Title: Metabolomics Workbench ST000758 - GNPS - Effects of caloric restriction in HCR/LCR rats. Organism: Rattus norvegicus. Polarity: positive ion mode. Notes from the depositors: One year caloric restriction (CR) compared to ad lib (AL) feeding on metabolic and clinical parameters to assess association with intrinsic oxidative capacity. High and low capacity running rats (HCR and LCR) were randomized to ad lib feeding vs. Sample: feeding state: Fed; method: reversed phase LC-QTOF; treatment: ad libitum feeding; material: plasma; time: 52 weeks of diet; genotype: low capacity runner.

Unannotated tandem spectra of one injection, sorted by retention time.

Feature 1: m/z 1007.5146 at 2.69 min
M/Z  rel. int.
88.1135  5
354.3381  5
369.2996  4
581.2389  11
637.3031  100
638.3124  11
654.3373  19
655.3350  5
724.4095  60
947.5164  11
1007.5104  9

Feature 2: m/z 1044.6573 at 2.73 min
M/Z  rel. int.
195.1229  18
391.2857  5
391.3414  52
408.3681  100
581.2430  10
637.3035  93
654.3311  41
974.4261  5
974.9313  35
975.4294  11
975.9329  10
984.5274  37
1014.4518  9
1014.9603  3

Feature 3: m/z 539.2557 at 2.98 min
M/Z  rel. int.
104.1074  8
105.1086  1
107.0500  5
131.0459  1
131.0844  3
145.0667  1
159.0796  31
175.0151  8
184.0723  26
185.0743  7
231.0788  8
253.1217  5
258.1134  2
356.3250  2
483.1891  12
521.3777  12
521.4001  3
539.2553  100

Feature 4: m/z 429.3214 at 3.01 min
M/Z  rel. int.
81.0355  5
88.1102  5
88.1201  1
95.0852  4
127.0344  1
165.0862  3
275.1693  4
369.1694  15
383.3243  8
411.3097  20
411.3289  5
412.3877  5
429.3153  100

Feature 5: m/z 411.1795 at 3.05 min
M/Z  rel. int.
67.0543  8
73.0641  4
133.0652  86
149.0225  92
150.0272  49
167.0349  7
184.0725  49
267.2728  25
280.1658  26
351.2951  19
394.2116  31
394.2330  100

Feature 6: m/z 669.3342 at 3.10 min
M/Z  rel. int.
181.0217  4
219.1772  8
313.1202  10
369.1812  14
557.2160  9
613.2667  47
652.3418  6
667.2192  4
669.3329  100

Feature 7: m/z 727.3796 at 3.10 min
M/Z  rel. int.
59.0628  4
184.0742  3
309.2042  5
323.2233  16
341.2353  12
383.2543  10
401.2687  1
443.2697  5
607.4987  22
667.5184  35
667.5576  1
709.4037  2
710.3664  2
710.4567  2
727.3829  100

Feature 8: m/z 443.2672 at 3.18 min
M/Z  rel. int.
309.2107  25
323.2259  100
327.2232  10
341.2376  41
359.2423  5
383.2452  28
401.2632  7
443.2679  39

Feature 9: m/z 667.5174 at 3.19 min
M/Z  rel. int.
309.2083  15
323.2265  23
327.2200  6
341.2365  10
345.2322  1
359.2493  1
383.2496  5
401.2586  1
607.4981  19
614.4804  1
625.5139  2
667.5181  100

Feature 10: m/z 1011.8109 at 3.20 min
M/Z  rel. int.
309.2102  3
635.4909  3
653.5036  3
667.5182  100
685.5293  5
727.5383  16
951.7896  4
1011.8100  100

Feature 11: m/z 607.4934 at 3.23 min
M/Z  rel. int.
219.1745  9
323.2260  91
341.2353  40
359.2485  4
434.7572  5
435.2620  8
478.3325  7
547.2422  7
589.4392  4
589.4512  7
607.5009  100

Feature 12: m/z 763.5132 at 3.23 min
M/Z  rel. int.
309.2099  11
327.2120  2
327.2263  3
383.2442  9
401.2588  12
419.2256  8
419.2650  2
475.2858  2
621.4199  1
635.4838  14
653.5002  17
667.5139  2
667.5388  2
671.5140  1
719.5626  2
727.5421  29
761.0709  2
763.5129  100

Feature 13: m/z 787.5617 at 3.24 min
M/Z  rel. int.
309.2116  14
327.2215  8
383.2455  7
401.2532  3
443.2686  73
461.2792  3
635.4908  6
653.5034  9
667.5222  20
727.5397  36
769.5339  2
787.5616  100

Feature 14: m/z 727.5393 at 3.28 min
M/Z  rel. int.
309.2098  10
323.2257  11
327.2195  4
341.2355  5
383.2500  10
443.2675  23
607.4958  15
667.5182  100
685.5270  5
727.5380  11

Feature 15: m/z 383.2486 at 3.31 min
M/Z  rel. int.
81.0722  9
157.1000  5
159.1157  3
247.2394  4
309.2112  6
323.2250  100
324.2246  6
341.2356  45
365.3232  6

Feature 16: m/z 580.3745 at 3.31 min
M/Z  rel. int.
104.1081  9
184.0745  42
195.0358  9
219.1751  23
391.2841  5
506.3485  5
506.3851  8
524.3708  100
545.3849  17
545.4278  9
562.4153  9

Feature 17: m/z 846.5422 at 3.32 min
M/Z  rel. int.
184.0721  12
263.1243  2
279.1225  4
397.1995  3
551.2318  10
561.1936  4
620.3929  3
646.3954  6
660.4204  2
695.2674  5
810.5447  3
828.5359  16
828.5941  4
829.3489  65
846.5549  100

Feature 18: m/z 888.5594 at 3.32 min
M/Z  rel. int.
184.0745  9
705.5228  1
766.4790  1
768.4633  1
812.5721  2
830.5313  1
830.5582  3
830.5878  1
852.4984  1
852.5425  11
856.5658  2
856.5962  3
870.5465  9
888.5598  100

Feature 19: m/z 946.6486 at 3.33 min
M/Z  rel. int.
367.2843  6
602.3518  100
888.5539  7

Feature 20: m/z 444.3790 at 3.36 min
M/Z  rel. int.
59.0631  54
100.1116  4
175.9137  2
184.0702  7
309.2092  4
310.2085  12
310.2269  4
324.2186  4
324.2307  16
324.2483  4
328.2130  3
342.2395  6
384.2503  14
409.3728  6
427.3061  7
444.3827  100

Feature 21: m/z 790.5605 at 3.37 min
M/Z  rel. int.
177.0923  2
184.0731  15
591.3335  1
772.5462  19
790.5590  100

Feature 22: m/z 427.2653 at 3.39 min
M/Z  rel. int.
86.0989  3
125.0007  3
184.0707  11
207.0392  3
339.1476  4
339.1663  4
340.1736  4
341.0488  4
357.1748  15
358.1762  14
367.2982  4
371.1873  3
371.2104  9
375.1778  9
409.2480  9
409.3531  18
410.4007  3
427.2646  100

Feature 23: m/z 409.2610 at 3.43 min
M/Z  rel. int.
57.0743  3
113.1325  4
143.0923  3
149.0229  100
150.0263  53
167.0332  16
168.0347  9
261.1488  3
262.1610  4
280.1595  15
349.2402  24
367.2463  6
392.2867  78
409.2613  21

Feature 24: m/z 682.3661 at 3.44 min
M/Z  rel. int.
59.0622  3
119.0871  4
307.1149  2
314.0905  2
398.3188  2
411.1880  1
525.2047  3
531.2879  7
558.2487  5
581.2718  1
609.2683  1
609.2840  2
637.3243  9
637.3514  6
647.4836  7
665.3206  5
665.3616  15
682.3672  100

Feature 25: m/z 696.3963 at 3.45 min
M/Z  rel. int.
59.0628  17
60.0596  1
184.0777  2
413.2629  19
594.3049  2
636.3523  2
637.2783  7
637.3012  12
638.3601  1
694.1098  1
694.1655  1
696.3895  100

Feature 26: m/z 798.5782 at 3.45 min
M/Z  rel. int.
149.0229  16
167.0316  6
184.0739  8
261.1483  4
279.1567  10
383.3371  4
391.2852  100
408.3098  4
762.5286  4
762.5565  3
780.5452  16
798.5692  50

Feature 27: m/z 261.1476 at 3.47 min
M/Z  rel. int.
98.9762  100
99.9781  23
100.0018  16
140.0076  21
141.0054  14
158.9982  15
159.0217  20
159.9970  14
160.0350  5
175.0608  11
177.0074  8
177.0950  8
226.1744  9
243.1707  13
243.2158  3

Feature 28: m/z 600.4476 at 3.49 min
M/Z  rel. int.
119.0827  1
133.0670  3
146.9822  1
177.0910  31
184.0728  2
415.2324  6
540.2391  2
541.3263  6
541.3585  2
583.4003  3
600.4487  100

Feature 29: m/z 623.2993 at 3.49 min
M/Z  rel. int.
59.0625  30
88.1119  4
340.3167  5
623.2943  100

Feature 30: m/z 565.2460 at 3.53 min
M/Z  rel. int.
215.1423  7
223.0535  10
230.1794  2
271.2039  4
279.1127  19
397.0708  3
411.2012  1
453.1097  7
453.1292  6
455.1393  5
509.1764  26
565.2485  100
